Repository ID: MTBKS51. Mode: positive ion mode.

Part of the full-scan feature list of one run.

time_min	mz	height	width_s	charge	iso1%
17.74	660.632	1.2e2	8	-	-
17.74	654.596	1.0e2	3	-	-
17.74	501.411	9.9e1	11	-	-
17.74	662.657	9.7e1	5	-	-
17.74	685.582	9.0e1	5	-	-
17.74	746.575	8.6e1	4	-	-
17.74	483.452	8.5e1	7	-	-
17.74	435.365	8.2e1	5	-	-
17.74	462.393	6.8e1	10	-	-
17.74	457.348	6.4e1	9	-	-
17.74	367.321	5.4e1	17	-	-
17.74	456.436	5.0e1	5	-	-
17.74	472.376	4.8e1	5	-	-
17.74	427.392	4.3e1	4	-	-
17.74	718.705	4.1e1	6	-	-
17.74	349.287	4.1e1	5	-	-
17.75	701.577	1.2e2	5	-	-
17.75	461.379	1.2e2	44	-	-
17.75	575.520	1.1e2	8	-	-
17.75	217.105	1.1e2	19	-	-
17.75	478.423	1.0e2	7	-	-
17.75	696.619	8.3e1	5	-	-
17.75	435.369	7.9e1	15	-	-
17.75	705.531	7.6e1	4	-	-
17.75	761.592	6.2e1	6	-	-
17.75	383.335	4.4e1	4	-	-
17.76	579.552	1.2e2	3	-	-
17.76	558.490	1.1e2	4	-	-
17.76	495.456	1.1e2	16	-	-
17.76	431.329	9.0e1	10	-	-
17.76	740.631	5.9e1	3	-	-
17.76	354.284	4.8e1	7	-	-
17.76	630.470	4.7e1	4	-	-
17.76	679.684	4.5e1	5	-	-
17.77	670.585	1.1e2	4	-	-
17.77	554.562	1.1e2	6	-	-
17.77	407.331	1.1e2	7	-	-
17.77	481.437	1.0e2	5	-	-
17.77	673.560	9.3e1	5	-	-
17.77	322.294	7.8e1	27	-	-
17.77	379.301	7.8e1	6	-	-
17.77	674.531	5.3e1	2	-	-
17.77	336.299	5.0e1	9	-	-
17.77	640.563	1.3e2	6	-	-
17.77	532.468	1.2e2	3	-	-
17.77	480.440	1.0e2	10	-	-
17.77	453.411	9.9e1	5	-	-
17.77	439.392	9.7e1	5	-	-
17.77	397.346	9.6e1	6	-	-
17.77	425.368	9.6e1	14	-	-
17.77	492.446	9.4e1	5	-	-
17.77	411.357	9.2e1	3	-	-
17.77	409.354	9.0e1	3	-	-
17.77	512.514	7.2e1	5	-	-
17.77	420.338	5.8e1	9	-	-
17.77	694.502	5.8e1	4	-	-
17.77	291.254	5.4e1	5	-	-
17.78	396.336	1.3e2	3	-	-
17.78	463.396	1.3e2	11	-	-
17.78	419.331	1.2e2	18	-	-
17.78	452.399	1.1e2	14	-	-
17.78	421.350	1.1e2	12	-	-
17.78	621.601	9.5e1	4	-	-
17.78	555.455	9.0e1	2	-	-
17.78	703.546	8.7e1	6	-	-
17.78	596.506	8.6e1	3	-	-
17.79	662.641	1.1e2	3	-	-
17.79	422.364	6.6e1	3	-	-
17.79	612.194	3.9e1	5	-	-
17.80	747.582	7.3e1	5	-	-
17.80	445.793	6.0e1	6	-	-
17.82	104.010	1.2e2	2	-	-
17.82	412.786	1.2e2	3	-	-
17.82	421.797	1.1e2	2	-	-
17.82	103.012	6.9e1	2	-	-
17.83	165.988	9.0e1	6	-	-
17.83	137.969	8.1e1	6	-	-
17.83	135.929	5.0e1	3	-	-
17.84	284.834	1.3e2	2	-	-
17.84	103.958	1.0e2	2	-	-
17.84	105.961	7.5e1	2	-	-
17.84	148.938	7.0e1	3	-	-
17.86	199.981	8.5e1	4	-	-
17.86	170.970	4.9e1	4	-	-
17.87	300.897	1.1e2	9	-	-
17.87	130.010	1.1e2	10	-	-
17.88	289.856	1.1e2	2	-	-
17.88	277.862	9.8e1	3	-	-
17.88	125.962	7.9e1	11	-	-
17.88	163.994	5.4e1	8	-	-
17.88	404.785	4.7e1	2	-	-
17.88	109.022	4.0e1	13	-	-
17.88	425.786	3.2e1	2	-	-
17.89	294.862	1.2e2	4	-	-
17.89	140.960	5.6e1	14	-	-
17.89	114.971	9.0e1	5	-	-
17.89	155.986	6.5e1	6	-	-
17.89	105.965	6.4e1	9	-	-
17.89	305.881	6.1e1	4	-	-
17.89	102.016	5.2e1	10	-	-
